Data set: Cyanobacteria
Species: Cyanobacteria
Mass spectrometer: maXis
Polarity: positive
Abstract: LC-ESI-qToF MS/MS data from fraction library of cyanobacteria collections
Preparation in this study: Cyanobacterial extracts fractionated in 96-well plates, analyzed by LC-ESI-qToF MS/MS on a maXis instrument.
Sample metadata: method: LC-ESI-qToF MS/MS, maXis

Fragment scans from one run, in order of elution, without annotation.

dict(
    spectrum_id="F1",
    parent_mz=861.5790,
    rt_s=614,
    ions=[(793.871, 100), (791.912, 35), (441.510, 16), (859.948, 16), (491.497, 15), (543.558, 15), (792.920, 15), (211.194, 13), (263.257, 13), (227.061, 13), (795.874, 13), (858.042, 13), (813.892, 12), (796.902, 11), (797.897, 11), (537.565, 11), (242.201, 11), (281.330, 10)]
)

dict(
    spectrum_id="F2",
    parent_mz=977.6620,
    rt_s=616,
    ions=[(909.994, 100), (910.996, 51), (911.999, 22), (912.998, 10), (631.630, 9), (508.822, 8), (659.676, 6), (976.041, 5), (974.088, 5), (839.238, 5), (771.213, 4), (681.672, 4), (227.061, 4), (933.975, 4)]
)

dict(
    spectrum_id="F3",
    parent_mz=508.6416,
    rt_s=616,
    ions=[(227.055, 100), (407.857, 98), (390.456, 75), (373.415, 74), (375.766, 72), (143.009, 71), (316.939, 66), (441.526, 64), (505.588, 64), (195.229, 62), (289.090, 61), (336.967, 59), (265.166, 57), (471.314, 57), (506.679, 57), (506.811, 56), (307.036, 48)]
)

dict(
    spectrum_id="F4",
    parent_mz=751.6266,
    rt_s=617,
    ions=[(589.763, 100), (709.721, 32), (590.770, 29), (333.401, 17), (710.728, 16), (147.187, 14), (711.724, 14), (587.759, 14), (571.744, 13), (199.242, 12), (275.324, 11), (495.533, 10), (734.885, 9), (749.877, 9), (731.859, 9), (591.765, 9), (632.803, 8), (277.308, 8)]
)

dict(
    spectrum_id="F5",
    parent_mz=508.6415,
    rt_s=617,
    ions=[(413.479, 100), (365.296, 81), (369.375, 77), (169.114, 73), (393.397, 73), (453.996, 61), (335.416, 60), (173.098, 58), (245.004, 58), (375.064, 58), (376.457, 56), (506.812, 44)]
)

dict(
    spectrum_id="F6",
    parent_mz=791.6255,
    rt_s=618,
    ions=[(497.548, 100), (535.546, 68), (498.550, 33), (543.553, 19), (789.903, 17), (331.374, 13), (127.098, 12), (536.547, 12), (491.499, 11), (475.556, 11), (317.359, 10), (544.554, 10), (499.543, 9), (489.482, 8), (721.817, 8), (492.494, 8), (545.125, 8), (257.209, 7)]
)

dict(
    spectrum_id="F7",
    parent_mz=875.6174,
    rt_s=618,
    ions=[(807.910, 100), (808.918, 43), (830.906, 29), (551.543, 28), (829.908, 25), (573.539, 19), (337.338, 17), (761.850, 16), (809.923, 15), (537.557, 14), (299.210, 12), (259.201, 12), (281.195, 10), (497.542, 10), (681.738, 9), (611.767, 9), (574.546, 8), (679.763, 7)]
)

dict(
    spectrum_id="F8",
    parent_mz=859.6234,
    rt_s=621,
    ions=[(791.910, 100), (792.915, 51), (814.923, 19), (339.347, 19), (793.909, 18), (227.058, 17), (497.556, 16), (441.506, 15), (789.881, 15), (299.217, 13), (200.968, 12), (857.968, 11), (287.346, 10), (363.107, 10), (568.919, 10), (813.896, 10), (240.942, 10), (612.785, 10)]
)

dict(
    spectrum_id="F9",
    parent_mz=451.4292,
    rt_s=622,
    ions=[(413.469, 100), (183.217, 43), (245.044, 40), (257.241, 40), (398.412, 38), (385.425, 36), (407.476, 36), (414.463, 33)]
)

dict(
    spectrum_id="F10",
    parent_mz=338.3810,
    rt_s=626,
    ions=[(135.181, 100), (134.047, 71), (336.321, 45), (299.197, 45), (116.948, 44), (234.743, 44), (77.944, 42), (111.134, 41), (254.286, 41), (336.346, 39), (164.174, 37), (242.995, 35), (259.016, 35), (205.216, 34)]
)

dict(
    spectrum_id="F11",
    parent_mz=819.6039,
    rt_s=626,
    ions=[(517.524, 100), (816.931, 73), (518.530, 45), (817.932, 40), (333.403, 38), (543.552, 33), (497.546, 33), (521.553, 29), (227.059, 29), (815.916, 26), (687.800, 23), (401.047, 22), (554.855, 22), (535.559, 22), (149.001, 21), (217.029, 21), (520.535, 21), (277.267, 20)]
)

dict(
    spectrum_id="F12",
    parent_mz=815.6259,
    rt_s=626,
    ions=[(517.525, 100), (227.056, 63), (543.553, 57), (480.734, 51), (321.029, 48), (535.550, 46), (537.562, 46), (159.054, 42), (185.138, 42), (244.197, 41), (121.158, 38), (201.050, 33), (334.397, 33), (581.885, 33), (238.267, 33), (781.906, 33), (466.770, 32), (498.537, 32)]
)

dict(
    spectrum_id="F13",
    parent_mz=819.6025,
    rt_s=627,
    ions=[(517.525, 100), (543.551, 51), (816.923, 50), (817.943, 34), (227.062, 29), (685.762, 29), (544.568, 25), (317.365, 23), (157.172, 21), (197.232, 21), (203.150, 19), (285.233, 19), (518.525, 19), (309.225, 18), (626.677, 18), (243.044, 17), (457.069, 17), (197.176, 16)]
)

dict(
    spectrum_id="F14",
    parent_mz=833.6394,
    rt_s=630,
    ions=[(831.922, 100), (497.545, 32), (567.165, 24), (227.058, 23), (431.122, 20), (373.291, 18), (703.200, 18), (579.584, 15), (363.099, 14), (635.187, 13), (613.645, 13), (413.458, 11), (830.903, 11), (649.712, 11), (523.535, 10), (814.911, 10), (159.038, 9), (185.133, 9)]
)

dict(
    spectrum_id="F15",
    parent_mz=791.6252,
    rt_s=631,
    ions=[(789.892, 100), (497.554, 36), (227.056, 35), (533.531, 21), (751.902, 19), (159.043, 17), (498.550, 16), (720.822, 16), (719.809, 14), (742.802, 14), (721.819, 13), (491.505, 13), (321.025, 12), (709.723, 11), (227.082, 10), (253.008, 10), (143.157, 10), (681.774, 10)]
)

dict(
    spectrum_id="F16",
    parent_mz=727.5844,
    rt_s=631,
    ions=[(685.765, 100), (686.768, 54), (687.780, 9), (227.059, 5), (685.839, 4)]
)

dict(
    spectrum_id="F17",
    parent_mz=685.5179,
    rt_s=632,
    ions=[(616.798, 100), (616.729, 74), (546.725, 73), (429.467, 71), (614.758, 71), (219.025, 67), (427.439, 67), (227.056, 66), (450.961, 66), (605.758, 64), (678.830, 64), (149.164, 63), (217.034, 63), (497.343, 61), (395.172, 60), (414.506, 59), (557.630, 59), (261.235, 56)]
)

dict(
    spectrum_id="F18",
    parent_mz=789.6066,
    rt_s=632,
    ions=[(719.816, 100), (720.819, 36), (497.546, 19), (227.058, 18), (441.458, 14), (721.821, 14), (741.825, 12), (519.545, 9), (533.530, 8), (534.530, 7), (481.461, 6), (442.447, 6), (787.897, 6), (606.679, 5), (786.422, 5), (535.536, 5), (722.827, 5), (644.965, 4)]
)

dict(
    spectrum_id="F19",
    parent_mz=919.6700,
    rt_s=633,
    ions=[(591.544, 100), (592.547, 63), (503.484, 49), (504.489, 28), (677.625, 26), (719.814, 22), (531.496, 21), (660.612, 20), (659.602, 18), (559.505, 16), (520.491, 15), (678.629, 15), (593.553, 14), (506.504, 13), (532.496, 13), (720.824, 13), (476.483, 12), (505.496, 11)]
)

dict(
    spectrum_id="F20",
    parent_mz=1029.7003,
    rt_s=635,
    ions=[(962.047, 100), (963.055, 46), (964.055, 22), (227.057, 12), (784.615, 8), (682.683, 8), (681.672, 8), (363.099, 8), (962.936, 8), (990.336, 8), (159.046, 7), (985.074, 7), (161.047, 7), (91.020, 7), (493.528, 7), (505.144, 7), (606.758, 7), (345.188, 7)]
)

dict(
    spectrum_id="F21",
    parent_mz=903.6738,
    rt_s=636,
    ions=[(520.498, 100), (606.574, 41), (492.489, 35), (519.487, 29), (521.500, 27), (460.448, 27), (885.977, 20), (886.988, 20), (227.061, 18), (461.450, 15), (607.578, 15), (493.490, 15), (548.539, 15), (635.588, 13), (575.545, 13), (505.465, 12), (901.992, 11), (636.600, 10)]
)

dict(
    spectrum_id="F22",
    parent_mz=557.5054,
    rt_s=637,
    ions=[(390.091, 100), (389.403, 95), (425.106, 92), (255.854, 75), (555.141, 75), (527.079, 73), (554.199, 71), (489.014, 70), (321.022, 68), (542.085, 68), (555.705, 68), (420.989, 67), (437.371, 65), (252.243, 63), (555.636, 62), (264.275, 60), (298.309, 57), (554.884, 56)]
)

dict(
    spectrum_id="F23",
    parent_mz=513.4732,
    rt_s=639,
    ions=[(227.060, 100), (510.829, 70), (265.922, 51), (511.803, 50), (510.599, 45), (511.566, 42), (510.563, 41), (445.072, 40), (243.039, 40), (244.057, 39), (472.018, 38), (454.024, 38), (511.651, 38), (511.091, 37), (159.042, 36), (496.679, 34), (375.058, 33), (143.005, 31)]
)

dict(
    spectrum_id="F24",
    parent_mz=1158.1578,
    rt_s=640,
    ions=[(494.801, 100), (495.804, 28), (685.768, 18), (227.060, 15), (632.032, 10), (855.185, 9), (746.867, 9), (228.065, 8), (721.096, 8), (541.140, 8), (73.041, 8), (121.068, 8), (464.017, 8), (667.508, 8), (171.184, 8), (797.150, 8), (844.627, 8), (92.024, 7)]
)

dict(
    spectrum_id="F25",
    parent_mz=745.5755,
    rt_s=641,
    ions=[(467.489, 100), (709.721, 69), (468.492, 64), (519.551, 48), (520.557, 29), (482.996, 29), (227.063, 27), (279.337, 26), (735.183, 26), (189.092, 25), (227.251, 24), (445.079, 24), (243.196, 24), (311.105, 24), (743.417, 24), (228.077, 23), (429.484, 23), (741.925, 23)]
)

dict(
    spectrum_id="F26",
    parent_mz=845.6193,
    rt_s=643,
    ions=[(543.556, 100), (544.557, 60), (243.197, 10), (844.015, 9), (545.560, 9), (521.599, 8), (52.963, 8), (131.154, 7), (537.566, 7), (775.895, 7), (740.656, 7), (129.137, 7), (505.551, 6), (203.159, 6), (356.003, 6), (227.060, 6), (429.496, 6), (775.945, 6)]
)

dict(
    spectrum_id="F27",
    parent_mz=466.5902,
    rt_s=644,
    ions=[(159.040, 100), (370.421, 57), (374.378, 54), (442.880, 54), (354.701, 51), (284.948, 48), (221.928, 47), (205.789, 46), (337.256, 46), (151.167, 45), (254.140, 45), (373.404, 45), (392.166, 44), (427.497, 43), (366.351, 41)]
)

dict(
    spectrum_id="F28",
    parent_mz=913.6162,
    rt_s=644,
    ions=[(845.925, 100), (846.931, 58), (543.555, 27), (591.539, 27), (847.932, 22), (503.485, 19), (494.801, 17), (909.999, 11), (559.497, 10), (677.634, 10), (911.005, 9), (832.955, 9), (249.272, 7), (659.599, 6), (347.263, 6), (504.487, 6), (867.927, 6), (549.511, 5)]
)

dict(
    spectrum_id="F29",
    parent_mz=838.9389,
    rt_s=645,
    ions=[(543.557, 100), (227.060, 79), (567.166, 49), (359.428, 43), (703.205, 37), (499.140, 36), (360.434, 32), (761.663, 25), (769.861, 25), (567.286, 24), (496.362, 24), (363.102, 23), (217.038, 22), (162.213, 22), (705.202, 21), (159.040, 20), (636.178, 19), (109.115, 19)]
)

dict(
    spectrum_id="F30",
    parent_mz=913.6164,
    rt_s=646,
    ions=[(845.924, 100), (846.927, 64), (591.545, 54), (503.485, 51), (543.552, 45), (494.805, 45), (911.007, 31), (495.807, 24), (847.937, 22), (677.605, 21), (544.792, 20), (227.059, 17), (525.781, 17), (496.803, 16), (507.753, 15), (521.471, 13), (559.500, 13), (911.119, 13)]
)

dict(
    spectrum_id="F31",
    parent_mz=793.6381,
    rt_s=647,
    ions=[(537.563, 100), (491.496, 76), (497.549, 73), (791.903, 62), (369.061, 49), (227.061, 45), (498.550, 39), (790.892, 38), (792.001, 33), (159.039, 29), (121.165, 29), (319.381, 29), (546.565, 28), (789.889, 26), (109.082, 25), (499.561, 25), (667.230, 25), (253.031, 25)]
)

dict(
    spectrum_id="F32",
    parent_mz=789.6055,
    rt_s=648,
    ions=[(497.546, 100), (719.847, 23), (147.187, 18), (720.835, 18), (243.163, 14), (681.792, 14), (159.197, 14), (164.997, 14), (379.027, 14), (533.635, 14), (309.778, 13), (371.057, 13), (575.563, 13), (615.490, 13), (592.789, 13), (591.764, 13), (441.461, 13), (721.837, 13)]
)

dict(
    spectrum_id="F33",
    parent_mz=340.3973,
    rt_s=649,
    ions=[(335.383, 100), (165.168, 98), (287.869, 66), (306.361, 66)]
)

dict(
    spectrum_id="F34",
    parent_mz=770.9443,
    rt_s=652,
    ions=[(227.058, 100), (499.143, 85), (363.099, 55), (159.039, 47), (431.121, 41), (567.163, 35), (635.176, 30), (519.529, 29), (520.547, 29), (493.514, 23), (107.003, 20), (383.069, 19), (127.100, 15), (342.413, 15), (404.227, 15), (664.831, 15), (244.247, 14), (491.447, 14)]
)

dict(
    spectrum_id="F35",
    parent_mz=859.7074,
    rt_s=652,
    ions=[(441.509, 100), (442.512, 45), (729.139, 15), (793.921, 12), (794.924, 10), (522.854, 10), (321.022, 10), (243.293, 9), (443.519, 9), (524.906, 9), (290.286, 9), (201.146, 9), (726.051, 9), (793.937, 9), (613.789, 8), (855.942, 8), (431.121, 7), (457.083, 7)]
)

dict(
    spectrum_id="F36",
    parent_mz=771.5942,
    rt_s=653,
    ions=[(227.059, 100), (431.127, 44), (493.509, 43), (519.540, 40), (494.519, 39), (567.155, 35), (499.141, 34), (185.127, 32), (363.108, 29), (635.178, 27), (767.852, 19), (99.092, 19), (508.191, 17), (637.193, 17), (264.969, 15), (360.431, 15), (389.745, 15), (421.051, 15)]
)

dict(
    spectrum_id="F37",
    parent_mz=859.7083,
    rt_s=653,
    ions=[(441.509, 100), (442.513, 28), (793.929, 13), (227.058, 12), (443.524, 11), (321.025, 9), (355.053, 8), (794.930, 8), (437.080, 7), (497.540, 7), (311.674, 6), (441.704, 6), (827.880, 6), (171.095, 5), (675.655, 5), (405.429, 5), (432.281, 5), (535.495, 5)]
)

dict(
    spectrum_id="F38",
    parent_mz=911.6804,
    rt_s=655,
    ions=[(494.805, 100), (495.806, 57), (227.055, 21), (908.980, 13), (907.984, 12), (845.921, 9), (586.538, 8), (847.923, 8), (496.811, 8), (846.927, 7), (439.364, 7), (628.558, 7), (903.988, 7), (508.824, 6), (363.101, 6), (522.825, 6), (632.640, 6), (745.838, 6)]
)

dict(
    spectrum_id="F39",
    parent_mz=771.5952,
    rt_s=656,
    ions=[(227.058, 100), (493.514, 74), (499.139, 63), (519.536, 54), (363.098, 48), (431.123, 38), (769.847, 36), (492.501, 31), (520.550, 29), (491.507, 28), (159.038, 28), (769.887, 27), (494.523, 27), (441.505, 26), (635.177, 25), (132.867, 23), (521.605, 21), (703.207, 21)]
)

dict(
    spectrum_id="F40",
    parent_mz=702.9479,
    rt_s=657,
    ions=[(431.121, 100), (227.059, 56), (159.038, 32), (499.139, 23), (494.807, 15), (567.179, 13), (363.100, 13), (259.241, 11), (332.411, 10), (590.798, 10), (663.776, 10), (227.023, 9), (200.038, 9), (231.196, 9), (699.833, 9), (566.751, 9), (635.175, 8), (552.569, 8)]
)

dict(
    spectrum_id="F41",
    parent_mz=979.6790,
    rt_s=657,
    ions=[(912.007, 100), (913.015, 78), (845.932, 20), (772.870, 19), (441.508, 18), (683.688, 16), (363.097, 14), (914.014, 13), (295.075, 13), (461.352, 11), (915.027, 10), (227.062, 10), (228.059, 9), (632.627, 8), (462.367, 8), (397.439, 8), (911.377, 8), (233.016, 8)]
)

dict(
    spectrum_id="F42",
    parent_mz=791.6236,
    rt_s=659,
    ions=[(497.556, 100), (788.963, 42), (659.835, 36), (567.538, 33), (91.081, 33), (661.109, 33), (498.543, 32), (227.052, 30), (491.500, 29), (513.604, 29), (522.832, 28), (545.567, 28), (233.007, 27), (586.615, 27), (381.212, 26), (499.129, 26), (729.131, 26), (477.468, 26)]
)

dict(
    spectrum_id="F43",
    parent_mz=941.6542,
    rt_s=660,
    ions=[(522.847, 100), (523.848, 50), (227.063, 17), (699.607, 14), (700.613, 12), (431.121, 12), (477.493, 12), (363.096, 11), (524.846, 10), (526.485, 10), (938.036, 10), (630.591, 9), (504.474, 9), (521.512, 9), (815.935, 8), (640.806, 8), (524.583, 7), (940.075, 7)]
)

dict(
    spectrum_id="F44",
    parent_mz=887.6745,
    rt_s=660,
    ions=[(466.757, 100), (467.759, 31), (227.058, 24), (468.759, 23), (575.540, 20), (817.947, 15), (821.910, 14), (884.892, 14), (473.455, 13), (551.489, 13), (611.539, 13), (593.541, 12), (551.433, 12), (822.909, 12), (253.192, 12), (584.192, 11), (594.327, 11), (179.154, 11)]
)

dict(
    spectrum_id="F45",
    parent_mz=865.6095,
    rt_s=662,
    ions=[(797.902, 100), (798.901, 66), (519.540, 36), (799.911, 24), (441.508, 16), (442.513, 15), (820.910, 12), (443.513, 11), (520.553, 9), (819.892, 7), (521.553, 7), (733.838, 6), (798.026, 5), (469.497, 5), (401.155, 5), (522.541, 5), (800.907, 5), (444.524, 4)]
)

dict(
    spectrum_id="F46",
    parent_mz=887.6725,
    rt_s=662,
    ions=[(466.760, 100), (467.761, 38), (873.948, 28), (575.541, 20), (593.553, 19), (549.510, 19), (519.544, 16), (612.889, 15), (469.497, 15), (829.025, 15), (596.604, 14), (592.568, 14), (349.359, 14), (465.666, 14), (886.014, 13), (886.094, 13), (447.211, 13), (594.618, 13)]
)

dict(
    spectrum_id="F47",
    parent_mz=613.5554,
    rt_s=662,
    ions=[(611.718, 100), (335.417, 85), (597.767, 63), (161.203, 60), (285.357, 56), (131.146, 53), (267.334, 52), (259.324, 48), (463.567, 39), (503.608, 39), (596.763, 37), (569.648, 36), (532.656, 35), (108.955, 34), (135.181, 33), (250.750, 33), (438.529, 32), (105.119, 32)]
)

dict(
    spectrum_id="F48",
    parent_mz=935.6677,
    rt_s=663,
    ions=[(797.898, 100), (798.906, 49), (522.852, 33), (519.546, 19), (799.911, 18), (934.023, 10), (520.555, 10), (846.976, 9), (661.632, 9), (477.493, 8), (503.481, 8), (693.619, 8), (607.544, 7), (800.915, 6), (559.542, 6), (335.409, 5), (933.118, 5), (932.122, 5)]
)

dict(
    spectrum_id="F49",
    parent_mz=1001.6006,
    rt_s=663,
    ions=[(797.901, 100), (798.905, 66), (519.543, 31), (955.937, 27), (227.058, 26), (800.919, 24), (799.899, 23), (559.551, 23), (560.560, 19), (820.897, 15), (998.165, 14), (999.191, 13), (819.890, 11), (441.504, 11), (956.963, 10), (291.295, 10), (521.554, 9), (585.623, 9)]
)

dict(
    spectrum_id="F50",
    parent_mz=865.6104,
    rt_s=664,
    ions=[(797.902, 100), (798.905, 43), (519.544, 17), (799.908, 16), (819.895, 8), (520.546, 8)]
)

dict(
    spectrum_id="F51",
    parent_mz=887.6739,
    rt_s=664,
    ions=[(466.762, 100), (515.490, 94), (885.970, 93), (609.555, 89), (828.947, 73), (873.970, 69), (533.514, 69), (575.545, 58), (593.557, 57), (577.557, 54), (827.955, 53), (611.538, 52), (885.000, 52), (812.935, 51), (809.913, 48), (301.049, 44), (467.769, 43), (685.795, 38)]
)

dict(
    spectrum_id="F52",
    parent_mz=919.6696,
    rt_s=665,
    ions=[(503.487, 100), (591.545, 88), (917.987, 83), (504.491, 50), (677.623, 25), (901.980, 23), (592.554, 22), (441.506, 21), (832.949, 18), (607.547, 18), (565.517, 16), (531.497, 14), (476.489, 13), (833.957, 13), (902.985, 12), (442.512, 12), (537.511, 11), (520.494, 11)]
)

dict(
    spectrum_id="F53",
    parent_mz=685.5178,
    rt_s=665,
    ions=[(682.894, 100), (683.791, 83), (522.874, 75), (579.751, 75), (213.253, 68), (647.746, 67), (321.326, 62), (335.387, 62), (201.051, 61), (337.268, 61), (664.760, 61), (277.261, 59), (353.072, 59), (683.912, 57), (571.525, 55), (406.304, 54), (466.775, 54), (517.624, 54)]
)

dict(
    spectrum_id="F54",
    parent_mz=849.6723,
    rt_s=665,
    ions=[(593.611, 100), (477.484, 94), (497.538, 87), (847.935, 82), (848.087, 62), (441.487, 54), (554.632, 54), (465.443, 52), (521.509, 52), (696.820, 52), (818.011, 51), (715.319, 50), (759.913, 50), (819.926, 49), (442.395, 48), (615.782, 48), (457.445, 46), (546.782, 46)]
)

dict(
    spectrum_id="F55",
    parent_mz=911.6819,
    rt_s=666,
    ions=[(494.802, 100), (909.995, 25), (495.811, 19), (907.974, 8), (631.628, 8), (496.807, 7), (565.513, 6), (908.998, 6), (908.945, 5), (462.471, 4), (503.489, 4)]
)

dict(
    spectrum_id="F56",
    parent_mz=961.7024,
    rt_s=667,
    ions=[(659.676, 100), (797.901, 79), (227.061, 77), (705.686, 62), (770.865, 48), (799.913, 48), (706.690, 46), (519.548, 41), (546.721, 38), (441.511, 36), (519.932, 31), (660.684, 30), (363.096, 30), (609.494, 29), (503.480, 29), (549.761, 27), (769.853, 27), (464.481, 26)]
)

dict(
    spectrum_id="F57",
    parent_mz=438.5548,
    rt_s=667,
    ions=[(402.952, 100), (291.101, 98), (288.252, 94), (273.258, 93), (383.311, 91), (417.871, 91), (121.158, 89), (189.103, 83), (355.294, 83), (372.716, 76), (186.974, 74), (368.745, 74), (252.962, 72), (353.282, 72), (435.986, 72), (153.102, 70), (411.408, 70), (424.313, 70)]
)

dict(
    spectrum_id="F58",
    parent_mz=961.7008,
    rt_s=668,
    ions=[(797.899, 100), (705.684, 50), (799.921, 49), (659.687, 45), (903.918, 43), (227.058, 40), (469.519, 34), (960.063, 34), (347.262, 33), (904.935, 33), (359.430, 30), (960.182, 27), (716.608, 27), (544.814, 24), (958.225, 24), (271.805, 23), (139.103, 23), (620.538, 23)]
)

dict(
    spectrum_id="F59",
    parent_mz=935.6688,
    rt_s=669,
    ions=[(797.901, 100), (798.906, 50), (522.846, 44), (503.484, 31), (799.911, 20), (699.619, 17), (519.546, 15), (934.028, 15), (635.185, 14), (661.619, 12), (441.509, 12), (477.487, 11), (800.917, 11), (607.548, 10), (693.627, 10), (504.495, 10), (521.513, 9), (733.842, 9)]
)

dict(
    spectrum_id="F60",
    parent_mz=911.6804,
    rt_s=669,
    ions=[(494.803, 100), (909.990, 45), (495.809, 43), (631.626, 15), (565.519, 9), (496.807, 7), (249.283, 7), (908.003, 6), (537.503, 6), (907.983, 6), (539.495, 6), (431.156, 6), (585.739, 6), (869.998, 6), (614.502, 6), (541.503, 5), (504.498, 5), (540.507, 5)]
)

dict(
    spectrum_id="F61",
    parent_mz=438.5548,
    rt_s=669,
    ions=[(317.259, 100), (301.315, 90), (392.687, 85), (257.813, 83), (315.305, 83), (417.431, 81), (177.076, 80), (358.898, 80), (371.343, 80), (286.759, 76), (287.262, 76), (265.082, 75), (147.844, 71), (425.322, 69), (305.118, 68), (386.791, 68), (192.928, 66), (436.693, 61)]
)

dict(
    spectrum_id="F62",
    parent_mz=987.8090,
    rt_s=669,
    ions=[(441.511, 100), (569.653, 38), (442.515, 37), (571.721, 13), (570.715, 12), (227.057, 12), (793.821, 10), (457.485, 10), (984.102, 9), (797.911, 9), (443.434, 9), (575.835, 9), (984.174, 8), (212.161, 8), (570.666, 8), (571.645, 8), (735.831, 8), (743.655, 8)]
)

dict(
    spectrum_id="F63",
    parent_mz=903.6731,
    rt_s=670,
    ions=[(661.619, 100), (520.496, 97), (575.540, 80), (576.544, 74), (227.061, 62), (901.978, 61), (606.575, 54), (886.982, 48), (885.979, 46), (519.491, 46), (627.540, 42), (548.540, 42), (515.496, 40), (607.584, 38), (887.999, 37), (521.500, 37), (593.564, 37), (771.226, 35)]
)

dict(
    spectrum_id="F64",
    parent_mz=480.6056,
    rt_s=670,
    ions=[(441.509, 100), (442.510, 19), (226.288, 9), (464.737, 8), (443.514, 8), (317.358, 7), (447.004, 7), (478.517, 7), (315.311, 7), (346.974, 7), (108.014, 7), (440.834, 6), (445.503, 6), (464.710, 6), (477.564, 6), (347.174, 6), (280.252, 6)]
)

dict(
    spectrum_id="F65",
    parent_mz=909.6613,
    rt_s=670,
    ions=[(494.804, 100), (495.804, 45), (906.996, 36), (905.993, 32), (227.062, 29), (540.498, 22), (628.559, 17), (663.645, 17), (907.980, 16), (609.524, 14), (567.166, 14), (363.102, 14), (539.495, 13), (771.891, 13), (703.226, 12), (496.811, 12), (635.161, 11), (610.523, 11)]
)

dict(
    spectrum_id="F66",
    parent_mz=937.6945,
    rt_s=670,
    ions=[(797.902, 100), (522.848, 94), (798.906, 86), (503.486, 46), (936.006, 34), (523.852, 33), (227.059, 31), (799.904, 23), (693.624, 21), (631.634, 20), (699.652, 19), (504.493, 18), (499.154, 16), (363.097, 15), (815.938, 14), (519.546, 14), (520.540, 13), (607.543, 13)]
)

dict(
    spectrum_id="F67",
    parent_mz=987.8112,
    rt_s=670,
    ions=[(441.508, 100), (569.656, 40), (442.512, 35), (570.652, 19), (986.241, 12), (635.194, 12), (569.721, 12), (438.717, 11), (570.727, 10), (316.313, 9), (985.192, 9), (850.888, 9), (243.040, 9), (571.793, 9), (255.259, 8), (419.296, 8), (731.716, 8), (262.082, 8)]
)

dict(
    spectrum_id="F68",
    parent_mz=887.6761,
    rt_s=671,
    ions=[(466.762, 100), (827.950, 62), (828.949, 49), (575.540, 49), (885.984, 42), (467.765, 38), (516.490, 25), (593.560, 23), (594.568, 22), (227.060, 20), (576.543, 20), (829.937, 18), (473.459, 18), (515.486, 17), (610.554, 17), (503.494, 17), (609.578, 16), (592.550, 16)]
)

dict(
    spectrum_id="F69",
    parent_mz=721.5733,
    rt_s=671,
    ions=[(441.455, 100), (685.764, 37), (521.565, 34), (443.464, 24), (719.164, 24), (185.130, 20), (442.455, 20), (227.053, 18), (715.164, 17), (175.018, 15), (441.522, 15), (522.555, 14), (423.096, 14), (658.669, 13), (355.241, 13), (303.309, 13), (252.996, 12), (468.488, 12)]
)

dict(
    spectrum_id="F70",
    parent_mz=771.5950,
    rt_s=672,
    ions=[(227.058, 100), (469.499, 93), (521.556, 53), (431.120, 49), (499.139, 48), (363.095, 46), (491.495, 44), (494.798, 38), (636.733, 28), (186.139, 28), (195.096, 27), (567.152, 27), (635.180, 26), (95.131, 24), (159.041, 24), (758.863, 24), (608.775, 23), (492.521, 22)]
)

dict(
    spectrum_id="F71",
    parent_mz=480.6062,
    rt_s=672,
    ions=[(441.509, 100), (442.513, 35), (149.099, 9), (294.808, 7), (415.298, 7), (443.194, 7), (459.512, 7), (464.682, 7), (301.280, 6), (439.485, 6), (478.282, 6), (443.513, 6), (278.040, 6), (464.476, 6), (227.056, 5), (315.303, 5), (478.761, 5)]
)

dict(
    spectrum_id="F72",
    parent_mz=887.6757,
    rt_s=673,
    ions=[(466.758, 100), (827.940, 92), (828.948, 49), (575.538, 46), (467.758, 44), (593.558, 37), (515.489, 32), (576.544, 31), (885.999, 28), (519.486, 27), (855.975, 24), (869.968, 23), (886.105, 22), (459.434, 21), (227.061, 18), (594.561, 17), (460.442, 17), (819.956, 17)]
)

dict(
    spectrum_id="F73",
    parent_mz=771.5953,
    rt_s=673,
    ions=[(227.059, 100), (469.502, 58), (499.140, 32), (567.164, 28), (543.549, 26), (636.728, 25), (159.038, 18), (493.504, 17), (545.560, 17), (363.103, 17), (324.136, 16), (767.928, 16), (467.054, 14), (635.173, 14), (750.315, 14), (223.178, 14), (431.119, 14), (564.809, 13)]
)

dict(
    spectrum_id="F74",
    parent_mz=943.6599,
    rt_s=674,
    ions=[(522.850, 100), (940.047, 58), (523.849, 47), (941.997, 43), (524.855, 25), (699.618, 24), (700.615, 20), (227.061, 16), (537.485, 16), (942.149, 16), (478.496, 16), (941.139, 16), (814.918, 15), (942.081, 15), (941.058, 14), (503.491, 14), (897.954, 13), (923.989, 12)]
)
